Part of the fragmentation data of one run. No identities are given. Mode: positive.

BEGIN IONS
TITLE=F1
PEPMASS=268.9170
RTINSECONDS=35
84.083 999
96.085 375
114.097 251
110.071 208
181.104 164
135.095 156
70.067 148
110.096 144
91.058 140
82.052 135
84.045 131
109.081 129
124.111 127
102.060 121
139.129 120
108.083 119
56.051 113
82.070 110
END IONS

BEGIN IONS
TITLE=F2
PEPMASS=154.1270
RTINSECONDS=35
96.084 999
110.098 375
112.115 370
97.093 298
84.084 235
93.047 172
110.069 166
81.049 162
152.067 153
115.058 148
95.063 141
137.116 135
136.110 111
80.053 101
111.111 91
106.067 88
88.032 82
82.056 78
END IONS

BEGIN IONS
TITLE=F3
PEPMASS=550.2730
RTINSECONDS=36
154.127 999
126.095 651
255.143 351
199.150 348
84.085 317
147.083 228
217.157 216
70.067 202
130.052 190
130.092 188
244.136 187
86.100 152
183.154 144
332.189 125
238.111 109
217.087 107
152.111 104
155.133 99
END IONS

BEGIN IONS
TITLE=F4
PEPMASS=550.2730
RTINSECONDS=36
244.135 999
154.127 709
147.082 488
126.097 438
70.069 353
130.054 323
199.150 210
183.153 198
84.046 181
211.150 171
130.089 170
255.136 167
227.114 165
84.084 151
261.124 146
86.101 144
217.097 143
98.066 131
END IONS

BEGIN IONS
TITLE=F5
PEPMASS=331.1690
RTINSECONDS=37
84.085 999
114.095 859
154.127 796
174.056 664
137.113 303
112.113 299
70.069 268
243.115 248
156.142 247
95.065 234
202.089 226
96.083 224
108.087 197
261.126 185
103.987 174
287.142 171
140.112 164
200.072 162
END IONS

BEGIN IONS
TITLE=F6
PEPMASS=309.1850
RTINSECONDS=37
154.127 999
124.101 795
84.083 733
111.098 704
137.112 620
195.158 583
110.090 466
125.108 464
96.084 455
139.125 425
123.099 404
70.068 363
138.129 335
150.114 291
82.069 286
139.087 262
138.097 261
181.135 260
END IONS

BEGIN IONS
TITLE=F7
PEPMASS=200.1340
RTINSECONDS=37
154.129 999
84.083 894
98.100 891
70.068 845
96.085 700
97.082 458
157.085 317
158.091 283
94.069 265
108.085 249
72.084 232
109.093 220
142.128 206
95.067 202
110.061 185
111.104 175
83.062 174
154.072 168
END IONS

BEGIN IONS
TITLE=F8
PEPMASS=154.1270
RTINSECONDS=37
96.085 999
84.084 684
112.116 417
94.068 295
70.068 287
110.101 260
87.071 250
82.068 244
93.050 240
95.063 240
83.077 200
80.052 184
109.077 128
110.075 108
69.056 88
97.085 85
83.066 83
121.078 83
END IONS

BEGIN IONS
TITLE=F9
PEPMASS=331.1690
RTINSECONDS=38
84.084 999
114.094 623
154.129 496
156.144 416
70.068 300
174.054 283
96.084 276
140.114 266
122.099 259
110.075 240
287.143 223
137.112 215
155.126 192
161.112 163
137.072 161
138.132 159
173.117 158
130.087 152
END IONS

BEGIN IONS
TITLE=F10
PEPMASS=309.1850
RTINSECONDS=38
137.112 999
124.103 892
154.127 841
195.156 813
84.084 812
111.097 786
110.089 611
122.090 432
82.069 417
98.064 349
96.083 348
105.074 332
122.100 329
123.093 310
140.111 308
97.079 305
113.035 286
165.105 284
END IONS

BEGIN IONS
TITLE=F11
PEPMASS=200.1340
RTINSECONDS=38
70.069 999
96.085 853
154.127 826
84.084 619
110.101 343
82.069 337
83.077 327
154.067 304
158.091 298
72.086 274
130.066 205
91.058 199
97.077 195
140.112 194
100.080 190
98.101 176
94.069 168
176.101 165
END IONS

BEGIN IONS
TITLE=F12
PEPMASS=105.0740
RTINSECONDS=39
77.043 999
92.052 436
66.054 137
78.042 135
79.058 107
78.035 57
65.041 52
81.061 52
93.061 50
103.050 50
END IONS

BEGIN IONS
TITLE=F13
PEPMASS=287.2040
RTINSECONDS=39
154.127 999
84.084 244
96.085 163
83.076 144
112.116 141
111.108 114
82.069 85
110.100 81
155.130 79
156.143 68
126.096 62
136.116 40
138.131 38
70.069 28
98.100 28
126.130 27
137.109 27
108.085 26
END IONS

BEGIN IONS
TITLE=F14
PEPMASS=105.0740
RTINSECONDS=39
77.043 999
79.057 175
93.065 109
78.051 63
65.037 58
66.049 43
78.040 39
103.059 37
92.041 35
92.056 35
END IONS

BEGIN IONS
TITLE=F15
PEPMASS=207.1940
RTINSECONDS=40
137.112 999
136.104 188
135.096 108
138.116 74
149.112 70
174.120 66
94.069 65
108.085 57
122.100 55
120.085 54
121.093 48
96.085 45
173.112 43
121.079 42
163.128 34
207.193 33
189.144 23
95.074 22
END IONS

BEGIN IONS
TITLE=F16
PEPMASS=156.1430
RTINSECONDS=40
117.061 999
91.059 795
70.068 630
84.083 573
115.058 463
118.070 376
96.087 346
93.050 323
80.056 314
121.086 300
143.075 259
89.040 257
154.072 250
116.051 243
130.067 222
142.059 221
98.103 206
132.082 206
END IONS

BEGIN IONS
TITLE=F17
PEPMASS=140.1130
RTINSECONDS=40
115.058 999
123.096 927
97.091 322
124.103 262
96.086 223
77.042 212
109.082 191
89.043 185
91.057 185
103.058 178
90.051 155
69.061 133
95.072 122
128.053 121
93.053 115
94.071 94
127.055 92
81.058 85
END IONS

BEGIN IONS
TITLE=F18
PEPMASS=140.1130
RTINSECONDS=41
123.095 999
115.058 851
117.060 275
96.084 269
97.092 268
124.101 256
89.041 241
77.042 170
91.058 153
109.082 149
65.043 145
90.047 143
84.085 141
95.073 140
108.087 133
94.064 121
113.042 110
116.057 106
END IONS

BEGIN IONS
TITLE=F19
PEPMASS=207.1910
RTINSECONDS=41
137.112 999
136.104 195
135.096 112
94.069 80
138.115 73
173.112 62
108.085 54
120.085 48
96.085 47
174.120 44
121.092 42
149.113 41
121.078 39
122.099 37
189.144 29
163.126 27
207.192 24
80.053 24
END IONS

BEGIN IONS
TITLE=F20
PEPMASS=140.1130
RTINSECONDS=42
115.058 999
123.095 713
77.041 384
96.084 371
91.059 369
103.058 294
69.060 247
70.068 241
95.072 205
117.062 195
108.084 167
89.043 156
97.091 135
138.114 120
91.051 119
98.097 113
124.102 98
109.083 97
END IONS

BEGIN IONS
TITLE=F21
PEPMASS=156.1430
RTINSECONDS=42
70.069 999
84.086 535
91.059 504
96.085 402
143.074 360
142.068 332
117.059 306
130.070 277
89.043 272
77.045 188
144.090 187
98.103 174
78.043 168
67.031 156
119.041 151
92.024 149
95.070 143
127.054 137
END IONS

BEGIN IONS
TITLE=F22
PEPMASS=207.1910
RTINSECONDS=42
137.112 999
136.104 164
135.096 141
138.115 85
149.113 73
94.069 70
108.085 66
174.119 61
122.099 56
121.080 53
173.113 52
120.085 46
96.084 44
121.095 28
159.096 25
80.054 24
148.116 22
207.189 22
END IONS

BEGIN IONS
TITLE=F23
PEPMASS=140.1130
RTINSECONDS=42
115.057 999
123.096 770
96.083 340
116.058 323
97.094 320
77.042 258
117.059 249
89.043 228
91.058 223
103.057 222
127.057 183
108.088 161
124.104 135
128.055 134
94.067 133
70.068 117
80.053 99
82.069 98
END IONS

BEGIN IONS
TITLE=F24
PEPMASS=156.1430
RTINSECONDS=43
130.069 999
143.080 525
119.040 492
96.084 486
115.057 457
142.072 400
117.061 358
108.084 299
94.068 277
98.101 274
141.063 262
89.042 237
112.113 220
122.100 205
97.089 169
132.084 169
131.063 167
131.078 165
END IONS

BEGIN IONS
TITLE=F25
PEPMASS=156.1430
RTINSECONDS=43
130.069 999
70.069 535
115.058 333
103.059 219
89.041 148
143.077 138
142.069 121
117.063 108
96.083 108
128.061 102
82.065 96
92.027 89
119.040 84
77.042 82
80.053 81
84.083 73
94.069 70
108.084 63
END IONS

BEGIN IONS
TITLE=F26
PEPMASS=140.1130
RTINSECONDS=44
115.058 999
89.043 600
97.091 559
77.041 380
96.083 360
69.062 345
94.068 293
70.068 244
84.084 236
108.084 232
68.055 218
127.059 186
91.061 184
82.069 181
123.093 181
117.059 163
90.049 141
103.058 125
END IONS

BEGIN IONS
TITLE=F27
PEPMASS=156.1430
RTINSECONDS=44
130.070 999
115.058 331
117.062 145
143.077 110
142.070 94
94.068 83
103.057 77
132.087 65
128.053 59
119.039 58
89.042 47
91.056 40
129.060 40
90.050 37
96.085 37
98.102 37
154.070 34
102.050 32
END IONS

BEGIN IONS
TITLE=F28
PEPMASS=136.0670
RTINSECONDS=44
119.040 999
92.028 467
136.067 147
94.043 66
120.041 57
94.069 52
65.018 30
67.032 27
96.085 22
80.053 22
109.055 22
END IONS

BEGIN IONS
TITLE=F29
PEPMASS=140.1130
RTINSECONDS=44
97.092 999
115.058 986
96.085 670
69.061 393
77.042 337
68.054 306
108.084 302
84.084 287
91.058 231
70.069 210
89.042 201
82.070 198
94.068 188
123.095 168
98.097 139
116.060 127
90.053 112
140.112 100
END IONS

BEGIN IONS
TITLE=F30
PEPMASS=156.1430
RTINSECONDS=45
130.070 999
70.069 647
115.059 357
117.063 167
94.069 149
143.076 143
80.054 140
84.086 107
77.043 104
119.040 91
91.058 83
81.061 80
103.059 80
96.087 78
142.069 78
71.072 71
131.074 70
98.101 67
END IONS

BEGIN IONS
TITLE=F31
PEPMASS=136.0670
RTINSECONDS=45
119.040 999
92.028 377
136.067 146
94.044 67
120.042 52
97.093 46
69.061 41
96.085 39
65.017 33
94.068 30
109.054 22
93.031 21
END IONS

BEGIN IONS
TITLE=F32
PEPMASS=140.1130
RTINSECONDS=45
97.093 999
96.084 811
69.061 637
115.058 565
68.053 332
70.069 260
84.085 247
77.042 188
94.068 187
91.058 159
82.069 155
89.044 105
117.059 105
103.059 101
123.096 97
108.083 96
109.083 90
140.113 84
END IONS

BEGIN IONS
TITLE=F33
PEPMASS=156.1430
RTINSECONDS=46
130.070 999
115.058 575
128.060 548
98.100 225
117.063 206
143.080 192
91.058 173
119.038 162
129.070 161
116.053 146
131.067 144
142.068 136
154.068 134
103.059 120
122.100 114
94.069 110
141.069 105
96.087 99
END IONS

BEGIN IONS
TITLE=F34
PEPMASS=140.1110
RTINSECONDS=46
97.092 999
96.084 837
115.059 498
69.060 333
70.068 288
68.052 284
77.043 272
140.114 145
103.058 142
89.044 135
108.085 129
91.060 123
84.084 121
123.096 120
54.038 99
94.068 97
82.070 91
109.096 74
END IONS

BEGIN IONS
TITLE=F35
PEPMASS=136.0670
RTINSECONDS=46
119.039 999
92.028 461
136.067 137
94.043 65
97.092 55
120.041 48
94.069 48
96.084 43
67.033 34
109.054 29
68.053 27
69.062 26
65.018 26
END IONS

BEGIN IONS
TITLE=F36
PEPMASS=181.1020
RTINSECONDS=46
125.075 999
70.069 576
181.102 223
115.058 215
84.049 130
98.064 72
153.107 55
126.077 53
80.052 50
71.072 31
168.073 27
97.078 27
142.066 20
END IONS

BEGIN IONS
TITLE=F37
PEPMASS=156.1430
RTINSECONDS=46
70.068 999
130.069 936
115.058 535
128.061 365
80.051 326
89.041 286
91.059 240
119.039 234
96.086 208
117.061 206
82.069 202
103.059 169
98.100 165
94.069 159
77.043 147
154.072 140
128.050 137
132.083 130
END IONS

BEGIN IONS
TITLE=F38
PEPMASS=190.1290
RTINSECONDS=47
118.069 999
119.076 524
91.058 343
120.084 308
134.100 241
106.069 153
103.058 117
105.072 111
117.063 104
104.053 98
92.060 79
121.091 76
137.111 75
107.076 63
148.117 53
156.086 52
158.099 50
77.042 48
END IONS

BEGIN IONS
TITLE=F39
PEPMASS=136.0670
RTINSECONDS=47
119.039 999
92.028 402
136.067 106
94.044 67
97.092 47
94.069 43
120.041 38
65.017 37
109.054 29
67.034 29
80.053 28
96.084 28
108.087 24
123.096 23
77.044 21
69.061 20
END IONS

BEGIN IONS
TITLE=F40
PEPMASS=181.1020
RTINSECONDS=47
125.075 999
70.068 509
181.104 222
84.048 123
115.059 110
153.109 66
126.080 55
98.064 50
97.081 42
80.055 38
94.069 25
95.065 24
END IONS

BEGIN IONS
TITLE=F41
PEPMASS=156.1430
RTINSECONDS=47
130.070 999
115.059 539
128.066 357
117.061 290
129.065 286
110.072 228
89.042 192
143.081 191
94.068 187
154.071 170
103.060 164
116.056 156
96.084 141
128.049 138
102.048 125
127.059 110
93.046 108
142.067 107
END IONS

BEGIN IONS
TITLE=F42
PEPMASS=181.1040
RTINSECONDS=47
125.075 999
70.069 632
181.103 225
115.058 95
84.048 94
98.064 79
126.078 74
153.105 55
80.052 31
82.069 28
97.080 26
END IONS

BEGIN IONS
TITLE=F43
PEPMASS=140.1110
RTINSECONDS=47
115.058 999
77.041 636
97.090 481
103.059 317
96.083 311
70.067 281
123.096 253
69.059 191
90.050 191
127.057 167
117.059 148
91.058 138
89.042 135
108.086 125
80.055 112
68.053 112
84.081 112
82.070 103
END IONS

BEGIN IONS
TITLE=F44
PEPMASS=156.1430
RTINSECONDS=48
130.070 999
70.070 988
115.058 377
128.066 318
117.061 255
82.068 248
86.064 225
77.044 220
142.067 198
108.087 184
87.073 169
103.055 155
83.057 141
144.087 131
84.082 129
80.052 128
118.068 125
122.101 123
END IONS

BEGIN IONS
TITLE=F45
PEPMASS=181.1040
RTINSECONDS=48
125.075 999
70.068 565
181.103 190
115.058 110
84.048 87
98.065 66
153.107 56
80.054 47
126.080 37
71.071 29
97.081 27
END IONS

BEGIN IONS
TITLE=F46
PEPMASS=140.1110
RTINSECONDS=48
115.059 999
77.042 934
97.094 478
103.058 476
96.083 297
89.046 281
69.062 264
84.084 253
123.096 218
102.051 198
116.062 191
117.064 185
82.070 184
140.108 136
80.054 120
114.054 113
91.057 111
108.080 100
END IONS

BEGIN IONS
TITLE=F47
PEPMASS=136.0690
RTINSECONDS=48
119.039 999
92.028 410
136.066 131
94.068 101
94.043 93
67.033 64
97.081 62
91.057 61
77.041 56
96.084 55
120.044 41
81.060 39
106.070 39
93.073 36
65.018 35
77.018 30
109.053 30
123.095 29
END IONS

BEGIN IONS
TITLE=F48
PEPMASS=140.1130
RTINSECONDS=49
77.043 999
115.059 931
103.059 370
89.041 289
94.067 273
97.093 228
96.083 208
91.058 194
90.048 154
123.096 143
84.086 130
117.062 127
82.068 118
69.060 118
101.041 97
127.056 95
80.053 90
116.066 83
END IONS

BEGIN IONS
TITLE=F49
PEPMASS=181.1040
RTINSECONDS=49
125.075 999
70.069 666
115.058 291
181.102 268
84.049 257
98.066 221
97.079 127
154.073 95
123.094 86
71.073 78
85.079 73
95.064 58
109.082 53
153.106 52
80.053 50
84.082 50
140.053 49
82.068 44
END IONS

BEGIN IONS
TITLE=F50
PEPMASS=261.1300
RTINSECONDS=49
107.053 999
91.058 296
136.081 269
70.069 142
98.063 135
119.053 121
154.078 107
77.042 92
113.076 72
108.056 49
137.080 40
153.071 39
96.049 36
155.083 27
188.113 23
92.062 20
END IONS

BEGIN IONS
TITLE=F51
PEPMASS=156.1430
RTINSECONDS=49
70.069 999
130.069 338
115.058 280
82.070 222
98.101 213
80.056 210
96.083 145
117.063 136
94.070 88
86.101 87
143.077 83
84.085 82
77.042 73
95.069 67
142.071 67
72.085 67
128.062 62
100.079 60
END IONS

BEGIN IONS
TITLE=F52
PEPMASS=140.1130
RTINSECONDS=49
115.058 999
77.042 662
103.059 400
97.090 304
89.043 266
96.084 211
84.084 179
117.063 170
91.058 141
116.066 117
126.051 108
69.065 106
102.052 104
94.069 96
127.060 84
108.083 81
70.070 76
82.069 73
END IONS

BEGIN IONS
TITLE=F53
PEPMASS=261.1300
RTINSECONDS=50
107.053 999
91.058 304
136.080 259
70.069 125
119.053 119
154.078 118
98.063 116
77.042 74
113.075 62
108.056 56
96.049 39
137.080 39
153.070 36
155.083 35
92.062 32
147.049 22
END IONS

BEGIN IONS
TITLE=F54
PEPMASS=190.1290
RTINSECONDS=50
118.069 999
119.076 538
91.058 389
134.101 289
120.084 247
117.062 127
103.058 120
104.053 118
77.043 82
121.092 74
92.062 72
106.070 66
105.073 65
158.100 63
144.083 62
130.070 57
107.076 52
137.113 49
END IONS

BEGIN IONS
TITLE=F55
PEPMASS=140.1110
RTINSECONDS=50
115.058 999
77.042 453
103.058 404
96.086 235
89.042 215
116.052 145
91.058 136
97.093 131
84.085 129
117.062 129
70.066 103
128.055 96
114.044 95
69.063 91
127.058 87
108.085 86
90.048 72
102.049 70
END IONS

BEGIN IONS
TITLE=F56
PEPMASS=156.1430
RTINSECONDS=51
70.069 999
130.071 312
115.058 162
96.083 149
94.068 140
72.085 123
80.052 118
71.073 104
128.064 100
108.085 95
84.085 92
100.079 90
98.101 88
86.065 82
82.069 80
117.062 72
86.101 72
77.041 70
END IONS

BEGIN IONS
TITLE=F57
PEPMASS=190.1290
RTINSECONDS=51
118.069 999
119.076 484
91.058 359
120.084 242
134.100 166
103.058 114
117.063 96
104.054 92
77.041 77
106.069 61
121.091 60
92.062 54
115.057 45
156.086 45
105.074 44
116.061 42
147.060 28
104.066 26
END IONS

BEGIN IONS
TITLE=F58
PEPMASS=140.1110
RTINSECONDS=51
115.058 999
77.043 389
103.058 223
91.058 194
89.043 124
97.092 123
84.084 110
116.063 104
96.085 100
90.050 96
70.069 80
68.052 75
117.061 71
128.056 58
128.069 53
108.084 53
65.042 49
102.049 48
END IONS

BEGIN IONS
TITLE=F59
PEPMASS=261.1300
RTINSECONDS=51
107.053 999
91.058 341
136.079 260
98.063 240
151.128 166
119.053 150
70.069 105
108.057 98
154.078 96
77.042 95
149.111 88
113.074 72
150.120 59
153.072 57
96.047 56
109.081 55
206.092 48
146.104 47
END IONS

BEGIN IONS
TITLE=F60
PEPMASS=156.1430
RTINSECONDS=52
130.068 999
128.061 749
115.059 493
94.071 298
108.085 259
154.071 248
127.060 247
103.059 191
80.052 180
116.053 170
96.085 169
142.069 168
98.064 154
98.101 140
114.092 135
122.102 118
129.073 117
82.069 110
END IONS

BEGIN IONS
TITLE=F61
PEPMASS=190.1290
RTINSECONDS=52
118.069 999
119.076 474
91.058 383
120.084 183
134.101 123
103.058 120
117.063 91
104.055 82
77.041 72
92.061 52
105.074 51
106.070 46
107.077 37
115.058 36
144.085 35
156.086 30
121.091 27
130.072 26
END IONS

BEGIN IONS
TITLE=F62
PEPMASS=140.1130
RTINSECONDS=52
115.058 999
77.042 371
116.062 278
103.058 274
97.091 248
89.043 231
91.058 187
82.070 183
117.061 166
96.084 157
106.064 145
128.054 116
84.083 113
70.069 113
90.049 108
108.085 98
71.078 88
69.062 87
END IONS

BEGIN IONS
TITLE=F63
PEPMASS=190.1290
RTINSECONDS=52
118.069 999
119.076 511
91.058 330
103.058 131
120.083 129
104.055 111
134.100 95
117.061 77
105.073 58
92.060 53
156.085 50
77.043 44
115.058 36
107.077 32
106.071 32
116.061 32
130.069 27
121.092 24
END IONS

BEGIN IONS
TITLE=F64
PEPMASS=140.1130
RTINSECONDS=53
115.059 999
77.042 349
82.069 308
97.091 245
89.042 214
80.052 204
103.058 201
96.085 180
117.062 170
124.079 162
70.067 123
91.059 122
116.066 113
94.067 101
127.061 95
106.069 94
90.053 88
69.062 79
END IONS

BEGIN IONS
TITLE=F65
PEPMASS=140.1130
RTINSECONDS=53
115.059 999
82.069 724
103.059 382
77.042 365
96.085 315
80.052 279
97.092 269
108.088 187
90.052 181
124.080 155
116.058 137
117.061 125
106.069 125
127.059 111
89.042 110
81.061 96
91.058 94
122.099 84
END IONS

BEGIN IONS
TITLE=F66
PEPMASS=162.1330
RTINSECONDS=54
146.099 999
132.085 577
147.106 457
121.053 335
130.067 315
117.063 287
120.047 286
131.077 270
120.086 267
118.069 199
103.058 168
91.057 168
93.055 153
148.114 142
122.062 140
93.035 120
77.041 114
119.037 110
END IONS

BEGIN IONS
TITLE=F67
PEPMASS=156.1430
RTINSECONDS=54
70.068 999
82.069 589
86.063 531
87.071 514
98.100 352
130.070 190
94.068 175
108.084 125
81.061 123
80.054 120
128.066 119
154.069 117
115.059 115
96.085 113
72.048 88
91.059 76
100.078 75
88.073 75
END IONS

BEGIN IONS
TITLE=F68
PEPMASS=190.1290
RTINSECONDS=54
118.069 999
119.076 553
91.058 356
120.084 159
103.058 144
104.054 115
117.062 94
92.062 61
134.102 58
130.070 57
156.085 53
77.042 50
105.074 45
116.062 40
106.071 38
132.087 35
115.058 27
144.085 26
END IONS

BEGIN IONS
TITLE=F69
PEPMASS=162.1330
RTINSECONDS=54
146.101 999
132.086 753
147.108 663
131.077 658
120.052 493
117.061 335
120.085 262
91.059 249
118.066 245
106.069 224
130.071 200
119.042 191
121.055 180
129.071 164
103.059 161
105.077 159
93.037 158
133.085 147
END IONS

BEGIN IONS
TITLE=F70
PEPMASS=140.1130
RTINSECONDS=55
82.068 999
115.058 420
77.042 278
80.055 261
96.086 226
81.060 188
79.058 175
103.059 171
94.069 160
89.043 154
125.086 137
124.080 126
84.083 125
106.067 124
83.072 116
107.077 112
128.058 109
117.064 101
END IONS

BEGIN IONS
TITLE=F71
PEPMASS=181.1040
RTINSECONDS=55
125.076 999
70.069 616
84.048 156
115.058 121
97.079 117
80.054 72
108.080 71
153.110 69
98.063 66
126.079 55
67.056 45
79.060 38
109.085 37
94.068 37
71.073 32
110.065 32
128.064 28
123.094 28
END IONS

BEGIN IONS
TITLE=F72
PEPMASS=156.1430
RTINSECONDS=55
87.072 999
86.063 972
70.069 907
82.068 873
98.100 638
96.084 264
80.053 186
72.048 182
79.059 138
122.097 126
77.042 120
115.057 110
107.076 109
81.074 104
84.084 96
108.084 78
106.069 77
88.076 73
END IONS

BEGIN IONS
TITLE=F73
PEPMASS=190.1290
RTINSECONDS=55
118.069 999
119.076 517
91.058 306
120.083 182
103.058 129
134.099 109
117.062 94
104.055 92
156.084 69
77.043 63
106.068 61
92.062 52
105.073 48
115.060 47
132.087 40
116.058 39
130.070 33
107.078 31
END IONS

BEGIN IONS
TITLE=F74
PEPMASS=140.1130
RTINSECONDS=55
82.068 999
115.058 470
77.042 394
96.085 280
80.053 276
124.079 230
103.059 151
108.085 125
91.058 124
106.071 117
81.062 114
67.044 98
97.092 96
107.076 94
123.100 88
79.057 83
70.067 80
89.042 79
END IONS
